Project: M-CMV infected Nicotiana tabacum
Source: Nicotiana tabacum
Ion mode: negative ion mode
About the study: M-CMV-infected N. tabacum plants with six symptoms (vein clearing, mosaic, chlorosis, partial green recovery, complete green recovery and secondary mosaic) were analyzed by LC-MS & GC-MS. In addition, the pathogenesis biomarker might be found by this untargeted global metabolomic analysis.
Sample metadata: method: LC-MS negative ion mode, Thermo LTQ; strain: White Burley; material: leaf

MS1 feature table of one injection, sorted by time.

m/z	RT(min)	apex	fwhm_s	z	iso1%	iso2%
427.1	3.86	6.4e2	15	-	-	-
600.1	3.86	6.1e2	9	-	-	-
571.1	3.86	6.0e2	4	-	-	-
603.1	3.86	5.9e2	8	-	-	-
368.5	3.87	2.0e3	3	-	-	-
453.2	3.87	1.7e3	4	1	42	-
542.8	3.87	7.7e2	2	-	-	-
467.0	3.87	7.5e2	7	-	-	-
677.2	3.87	6.8e2	5	-	-	-
532.2	3.87	6.8e2	3	-	-	-
750.7	3.87	5.8e2	10	-	-	-
220.2	3.88	1.6e3	2	-	-	-
285.2	3.88	1.3e3	3	-	-	-
96.1	3.88	1.2e3	3	-	-	-
301.1	3.88	1.1e3	2	-	-	-
320.7	3.88	1.1e3	5	-	-	-
286.3	3.88	8.8e2	2	-	-	-
236.2	3.88	8.2e2	7	-	-	-
483.2	3.88	7.3e2	7	-	-	-
513.5	3.88	7.1e2	4	-	-	-
541.2	3.88	6.1e2	8	-	-	-
333.3	3.88	5.9e2	2	-	-	-
272.5	3.89	1.4e3	6	-	-	-
623.2	3.89	7.5e2	5	-	-	-
450.1	3.89	7.4e2	6	-	-	-
287.0	3.89	7.3e2	5	-	-	-
743.7	3.89	7.0e2	4	-	-	-
293.0	3.89	6.8e2	8	-	-	-
648.4	3.89	6.3e2	6	-	-	-
585.1	3.89	5.8e2	8	-	-	-
805.4	3.89	3.5e3	2	1	42	10
542.2	3.89	1.8e3	4	-	-	-
356.7	3.89	1.5e3	10	-	-	-
587.1	3.89	1.4e3	3	1	43	-
317.4	3.89	8.8e2	12	-	-	-
518.1	3.89	7.1e2	4	-	-	-
377.1	3.89	6.5e2	10	-	-	-
542.6	3.90	1.5e3	5	-	-	-
261.0	3.90	7.8e2	5	-	-	-
328.1	3.90	7.8e2	3	-	-	-
528.9	3.90	5.9e2	3	-	-	-
404.1	3.90	5.8e2	4	-	-	-
334.7	3.91	1.5e3	19	-	-	-
312.3	3.91	1.2e3	5	-	-	-
231.0	3.91	8.4e2	7	-	-	-
462.6	3.91	6.3e2	4	-	-	-
395.6	3.91	5.8e2	6	-	-	-
313.2	3.92	9.8e2	5	-	-	-
390.1	3.92	7.4e2	6	-	-	-
300.6	3.92	6.2e2	15	-	-	-
277.2	3.93	1.8e3	3	-	-	-
375.3	3.93	8.0e2	1	-	-	-
438.9	3.93	6.6e2	6	-	-	-
505.1	3.93	6.5e2	7	-	-	-
420.3	3.93	6.0e2	3	-	-	-
467.3	3.93	9.2e2	6	-	-	-
334.1	3.93	8.5e2	7	-	-	-
581.0	3.93	6.3e2	7	-	-	-
305.0	3.93	6.3e2	7	-	-	-
424.2	3.94	1.3e3	4	-	-	-
340.2	3.94	1.1e3	3	-	-	-
273.0	3.94	9.8e2	3	-	-	-
403.0	3.94	8.9e2	4	-	-	-
264.9	3.94	7.6e2	6	-	-	-
480.3	3.94	7.3e2	5	-	-	-
322.8	3.94	6.8e2	6	-	-	-
502.9	3.94	6.4e2	6	-	-	-
424.9	3.95	3.7e3	2	1	18	-
413.1	3.95	2.5e3	2	1	40	-
249.1	3.95	1.5e3	3	-	-	-
342.4	3.95	7.7e2	5	-	-	-
311.0	3.95	6.9e2	4	-	-	-
644.6	3.95	6.4e2	4	-	-	-
571.4	3.95	6.4e2	3	-	-	-
540.6	3.95	6.1e2	10	-	-	-
543.9	3.95	6.0e2	3	-	-	-
250.7	3.96	2.9e3	20	-	-	-
201.1	3.96	1.7e3	3	-	-	-
301.1	3.96	1.1e3	2	-	-	-
513.0	3.96	9.9e2	4	-	-	-
468.3	3.96	8.6e2	3	-	-	-
541.6	3.96	7.9e2	11	-	-	-
258.9	3.96	7.8e2	3	-	-	-
578.9	3.96	7.5e2	5	-	-	-
365.1	3.96	7.2e2	4	-	-	-
426.6	3.96	6.7e2	6	-	-	-
357.1	3.97	4.1e3	2	1	21	18
517.3	3.97	1.8e3	4	1	44	-
350.5	3.97	1.1e3	4	-	-	-
515.1	3.97	8.4e2	4	-	-	-
434.6	3.97	8.0e2	11	-	-	-
387.1	3.97	7.8e2	4	-	-	-
624.6	3.97	7.3e2	6	-	-	-
508.5	3.97	7.3e2	16	-	-	-
549.2	3.97	6.7e2	7	-	-	-
298.1	3.97	6.6e2	5	-	-	-
592.9	3.97	5.8e2	5	-	-	-
440.8	3.97	9.0e2	11	-	-	-
418.6	3.97	8.4e2	10	-	-	-
514.5	3.97	7.9e2	6	-	-	-
346.9	3.97	7.0e2	6	-	-	-
274.8	3.97	6.3e2	6	-	-	-
206.5	3.98	1.6e3	6	-	-	-
431.2	3.98	9.0e2	4	-	-	-
560.8	3.98	7.4e2	3	-	-	-
236.2	3.98	7.3e2	6	-	-	-
287.4	3.98	6.7e2	3	-	-	-
685.4	3.98	6.1e2	7	-	-	-
369.1	3.99	2.8e3	2	-	-	-
819.4	3.99	2.7e3	2	1	51	22
368.3	3.99	1.5e3	3	-	-	-
469.2	3.99	1.3e3	6	-	-	-
289.0	3.99	1.1e3	5	-	-	-
536.4	3.99	9.0e2	4	-	-	-
328.7	3.99	8.2e2	6	-	-	-
596.6	3.99	7.6e2	5	-	-	-
333.2	3.99	6.5e2	8	-	-	-
353.0	3.99	6.2e2	8	-	-	-
489.4	4.00	1.4e3	4	-	-	-
849.5	4.00	1.3e3	2	-	-	-
395.0	4.00	8.9e2	11	-	-	-
490.4	4.00	7.5e2	5	-	-	-
577.9	4.00	6.4e2	7	-	-	-
435.2	4.01	7.5e2	16	1	36	-
534.8	4.01	7.3e2	7	-	-	-
350.1	4.01	7.1e2	9	-	-	-
308.2	4.01	6.7e2	9	-	-	-
468.7	4.01	6.6e2	5	-	-	-
564.2	4.01	6.3e2	4	-	-	-
265.1	4.02	3.4e3	2	-	-	-
323.1	4.02	1.5e3	9	-	-	-
401.0	4.02	1.1e3	10	-	-	-
370.6	4.02	8.5e2	3	-	-	-
563.3	4.02	7.4e2	8	-	-	-
331.0	4.02	7.1e2	4	-	-	-
634.5	4.02	7.1e2	5	-	-	-
399.1	4.02	7.1e2	12	-	-	-
386.8	4.02	7.0e2	11	-	-	-
287.0	4.02	6.7e2	3	-	-	-
542.2	4.02	6.4e2	4	-	-	-
444.5	4.02	6.4e2	3	-	-	-
299.2	4.02	6.4e2	19	-	-	-
448.7	4.02	1.1e3	3	-	-	-
291.1	4.02	1.1e3	4	-	-	-
309.0	4.02	9.3e2	9	-	-	-
407.0	4.02	7.9e2	4	-	-	-
623.3	4.02	7.6e2	3	-	-	-
432.7	4.02	6.2e2	4	-	-	-
645.1	4.02	6.1e2	5	-	-	-
476.8	4.03	1.0e3	2	-	-	-
543.4	4.03	7.6e2	3	-	-	-
417.8	4.03	7.5e2	7	-	-	-
487.0	4.03	6.3e2	10	-	-	-
598.9	4.03	6.0e2	7	-	-	-
491.4	4.04	1.1e3	5	-	-	-
451.3	4.04	9.3e2	4	-	-	-
458.2	4.04	6.8e2	3	-	-	-
248.1	4.04	6.8e2	15	-	-	-
625.8	4.04	6.6e2	6	-	-	-
499.0	4.04	6.1e2	5	-	-	-
395.3	4.05	2.8e3	2	1	28	-
393.1	4.05	7.1e2	11	-	-	-
520.5	4.05	5.9e2	5	-	-	-
449.2	4.06	1.5e3	7	-	-	-
315.2	4.06	1.1e3	5	-	-	-
379.1	4.06	6.4e2	17	-	-	-
564.4	4.07	1.4e3	3	1	49	-
285.2	4.07	1.3e3	2	-	-	-
355.0	4.07	7.4e2	5	-	-	-
490.6	4.07	6.9e2	3	-	-	-
484.2	4.07	6.1e2	6	-	-	-
265.1	4.07	2.7e3	2	-	-	-
178.3	4.07	2.4e3	3	-	-	-
286.5	4.07	9.6e2	11	-	-	-
421.7	4.07	5.9e2	4	-	-	-
651.4	4.08	1.8e3	1	1	41	-
264.3	4.08	1.6e3	6	-	-	-
350.8	4.08	1.4e3	20	-	-	-
326.3	4.08	1.3e3	5	-	-	-
470.4	4.08	1.1e3	3	-	-	-
769.4	4.08	8.3e2	4	-	-	-
448.2	4.08	6.2e2	9	-	-	-
492.5	4.08	6.2e2	12	-	-	-
303.1	4.08	6.0e2	2	-	-	-
272.7	4.09	1.9e3	8	-	-	-
312.9	4.09	1.6e3	6	-	-	-
340.1	4.09	7.2e2	2	-	-	-
304.2	4.09	7.0e2	5	-	-	-
394.7	4.09	6.6e2	3	-	-	-
344.9	4.09	6.2e2	6	-	-	-
489.4	4.09	6.1e2	3	-	-	-
406.6	4.09	5.9e2	4	-	-	-
338.9	4.10	8.8e2	6	-	-	-
293.0	4.10	7.8e2	7	-	-	-
585.5	4.10	7.2e2	4	-	-	-
414.5	4.10	7.1e2	2	-	-	-
384.9	4.10	6.3e2	10	-	-	-
246.1	4.10	6.3e2	11	-	-	-
334.5	4.11	1.4e3	8	-	-	-
402.9	4.11	8.1e2	7	-	-	-
712.6	4.11	7.9e2	7	-	-	-
429.0	4.11	7.5e2	8	-	-	-
289.0	4.11	7.5e2	3	-	-	-
443.2	4.11	1.2e3	3	-	-	-
456.9	4.11	1.0e3	2	-	-	-
470.6	4.11	9.3e2	6	-	-	-
461.2	4.11	7.1e2	4	-	-	-
382.7	4.11	6.7e2	8	-	-	-
311.4	4.11	6.6e2	7	-	-	-
474.9	4.11	6.1e2	5	-	-	-
266.8	4.12	2.2e3	36	-	-	-
369.1	4.12	9.3e2	5	-	-	-
370.8	4.12	8.1e2	6	-	-	-
624.9	4.12	7.0e2	2	-	-	-
238.6	4.12	6.9e2	4	-	-	-
577.2	4.12	6.7e2	3	-	-	-
430.1	4.12	6.5e2	13	-	-	-
412.8	4.12	6.2e2	6	-	-	-
586.5	4.12	6.1e2	6	-	-	-
848.8	4.13	9.8e2	3	-	-	-
521.2	4.13	9.6e2	3	-	-	-
715.0	4.13	8.7e2	6	-	-	-
389.0	4.13	8.5e2	2	-	-	-
433.4	4.13	6.6e2	4	-	-	-
238.3	4.13	6.3e2	5	-	-	-
305.1	4.13	6.3e2	3	-	-	-
377.0	4.13	6.0e2	3	-	-	-
567.6	4.13	5.9e2	7	-	-	-
263.1	4.14	2.4e3	2	-	-	-
313.5	4.14	1.0e3	2	-	-	-
220.4	4.14	8.8e2	2	-	-	-
345.4	4.14	8.6e2	2	-	-	-
636.6	4.14	8.4e2	6	-	-	-
861.1	4.14	8.0e2	6	-	-	-
578.6	4.14	7.1e2	3	-	-	-
374.2	4.14	7.0e2	9	-	-	-
507.1	4.14	6.8e2	14	-	-	-
456.0	4.14	6.6e2	3	-	-	-
627.0	4.14	6.1e2	13	-	-	-
898.6	4.15	4.4e3	4	-	-	-
325.3	4.15	2.9e3	6	-	-	-
888.7	4.15	2.5e3	2	-	-	-
472.4	4.15	1.0e3	9	-	-	-
390.9	4.15	8.7e2	3	-	-	-
536.9	4.15	7.9e2	3	-	-	-
397.1	4.15	7.8e2	7	-	-	-
584.9	4.15	6.6e2	10	-	-	-
430.6	4.15	6.3e2	3	-	-	-
404.7	4.15	5.8e2	4	-	-	-
81.0	4.16	2.3e3	32	-	-	-
190.2	4.16	1.3e3	7	-	-	-
339.2	4.16	8.7e2	7	-	-	-
280.4	4.16	8.7e2	5	-	-	-
569.0	4.16	7.6e2	3	-	-	-
683.4	4.16	7.5e2	6	-	-	-
511.0	4.16	7.1e2	10	-	-	-
413.3	4.16	6.6e2	5	-	-	-
252.1	4.16	6.5e2	18	-	-	-
629.7	4.16	6.3e2	8	-	-	-
633.1	4.16	6.2e2	5	-	-	-
432.3	4.16	5.9e2	4	-	-	-
552.7	4.16	5.8e2	2	-	-	-
805.4	4.16	5.5e3	2	1	59	21
317.2	4.16	5.4e3	2	-	-	-
204.1	4.16	4.3e3	2	-	-	-
455.1	4.16	1.7e3	5	-	-	-
742.9	4.16	1.2e3	2	-	-	-
733.1	4.16	1.2e3	4	-	-	-
206.3	4.16	1.1e3	10	-	-	-
314.7	4.16	9.8e2	4	-	-	-
351.4	4.16	9.7e2	3	-	-	-
537.5	4.16	8.5e2	8	-	-	-
638.6	4.16	7.5e2	8	-	-	-
654.2	4.17	4.7e3	4	-	-	-
316.2	4.17	2.8e3	3	-	-	-
205.0	4.17	2.1e3	7	-	-	-
538.8	4.17	1.3e3	6	1	43	-
532.4	4.17	1.2e3	5	-	-	-
516.5	4.17	9.3e2	6	-	-	-
649.4	4.17	8.7e2	2	-	-	-
723.4	4.17	8.0e2	6	-	-	-
550.5	4.17	7.4e2	4	-	-	-
290.5	4.17	6.5e2	4	-	-	-
196.2	4.17	6.3e2	6	-	-	-
677.3	4.18	5.1e3	3	1	41	-
363.0	4.18	4.8e3	3	1	23	-
341.0	4.18	4.0e3	3	-	-	-
432.9	4.18	3.1e3	3	-	-	-
365.1	4.18	2.2e3	4	-	-	-
741.7	4.18	1.0e3	5	-	-	-
315.1	4.18	1.0e3	5	-	-	-
699.6	4.18	1.0e3	4	1	61	-
447.0	4.18	9.1e2	6	-	-	-
388.7	4.18	8.8e2	6	-	-	-
784.3	4.18	8.6e2	7	-	-	-
693.4	4.18	8.1e2	5	-	-	-
867.7	4.18	7.2e2	4	-	-	-
776.3	4.18	6.7e2	5	-	-	-
737.4	4.18	6.4e2	1	-	-	-
821.5	4.18	6.0e2	3	-	-	-
721.6	4.18	1.1e3	4	-	-	-
576.8	4.18	7.7e2	4	-	-	-
908.1	4.18	6.3e2	2	-	-	-
705.6	4.18	6.1e2	7	-	-	-
814.9	4.18	5.9e2	3	-	-	-
153.1	4.19	3.2e3	26	-	-	-
98.1	4.19	2.3e3	18	-	-	-
541.3	4.19	1.6e3	4	-	-	-
405.2	4.19	9.9e2	4	-	-	-
469.3	4.19	9.7e2	4	-	-	-
421.1	4.19	8.2e2	3	-	-	-
719.4	4.19	8.1e2	5	-	-	-
296.4	4.19	7.9e2	5	-	-	-
575.2	4.19	7.3e2	11	-	-	-
613.2	4.19	6.3e2	6	-	-	-
471.5	4.19	6.2e2	4	-	-	-
323.3	4.20	3.4e3	2	1	24	-
738.5	4.20	7.2e2	5	-	-	-
705.1	4.20	6.3e2	4	-	-	-
563.4	4.20	6.1e2	6	-	-	-
392.7	4.21	1.1e3	3	-	-	-
192.2	4.21	1.1e3	7	-	-	-
230.1	4.21	1.0e3	3	-	-	-
275.1	4.21	8.7e2	3	-	-	-
849.3	4.21	8.5e2	5	-	-	-
935.8	4.21	8.2e2	4	-	-	-
647.4	4.21	8.1e2	6	-	-	-
646.5	4.21	7.7e2	10	-	-	-
572.2	4.21	7.6e2	4	-	-	-
643.2	4.21	7.2e2	4	1	63	-
884.3	4.21	6.9e2	4	-	-	-
561.0	4.21	6.1e2	4	-	-	-
401.0	4.22	1.1e3	13	-	-	-
837.3	4.22	8.9e2	4	-	-	-
682.6	4.22	7.1e2	6	-	-	-
556.8	4.22	6.6e2	12	-	-	-
588.8	4.22	5.9e2	3	-	-	-
803.3	4.22	1.7e3	6	1	53	-
427.3	4.22	1.1e3	4	-	-	-
304.7	4.22	9.0e2	6	-	-	-
381.0	4.22	8.9e2	7	-	-	-
434.4	4.22	7.7e2	8	-	-	-
577.3	4.22	6.8e2	4	-	-	-
351.0	4.22	6.6e2	5	-	-	-
314.4	4.22	6.5e2	4	-	-	-
404.1	4.23	8.6e2	4	-	-	-
478.8	4.23	7.8e2	12	-	-	-
490.1	4.23	7.3e2	3	-	-	-
361.1	4.24	7.8e2	8	-	-	-
607.0	4.24	6.4e2	6	-	-	-
334.3	4.25	1.7e3	9	-	-	-
333.2	4.25	1.3e3	2	-	-	-
819.5	4.25	9.4e2	3	-	-	-
364.6	4.25	9.4e2	9	-	-	-
271.1	4.25	8.3e2	4	-	-	-
491.2	4.25	8.0e2	8	-	-	-
348.5	4.25	7.8e2	2	-	-	-
472.3	4.25	6.6e2	3	-	-	-
458.9	4.25	6.6e2	6	-	-	-
331.1	4.26	1.1e3	3	-	-	-
433.4	4.26	9.9e2	4	-	-	-
477.2	4.26	8.3e2	4	-	-	-
386.8	4.26	8.2e2	2	-	-	-
379.0	4.26	7.1e2	7	-	-	-
436.7	4.26	7.0e2	7	-	-	-
223.0	4.26	3.1e3	3	1	21	-
244.9	4.26	1.1e3	42	-	-	-
278.9	4.26	1.1e3	5	-	-	-
531.2	4.26	8.7e2	8	-	-	-
229.9	4.26	8.5e2	5	-	-	-
535.5	4.26	8.0e2	2	-	-	-
289.0	4.26	7.5e2	3	-	-	-
341.0	4.27	3.9e3	2	1	33	20
325.3	4.27	1.6e3	4	-	-	-
313.0	4.27	8.6e2	4	-	-	-
409.3	4.27	6.6e2	5	-	-	-
633.6	4.27	6.4e2	5	-	-	-
414.9	4.27	6.3e2	11	-	-	-
571.0	4.27	6.3e2	7	-	-	-
375.8	4.27	6.0e2	9	-	-	-
236.4	4.28	1.3e3	7	-	-	-
314.8	4.28	1.2e3	6	-	-	-
821.3	4.28	1.0e3	2	1	75	-
456.4	4.28	9.5e2	10	-	-	-
394.9	4.28	8.7e2	10	-	-	-
264.0	4.28	7.9e2	2	-	-	-
367.5	4.28	6.7e2	6	-	-	-
755.3	4.28	6.7e2	5	-	-	-
390.9	4.28	6.5e2	5	-	-	-
397.2	4.28	6.1e2	3	-	-	-
423.0	4.28	6.0e2	8	-	-	-
835.4	4.29	2.2e3	2	1	76	-
371.0	4.29	7.2e2	2	-	-	-
366.8	4.29	6.1e2	10	-	-	-
560.9	4.29	5.9e2	4	-	-	-
222.2	4.30	1.3e3	8	-	-	-
412.9	4.30	7.7e2	11	-	-	-
485.0	4.30	7.4e2	3	-	-	-
340.1	4.30	6.0e2	6	-	-	-
635.3	4.30	6.0e2	5	-	-	-
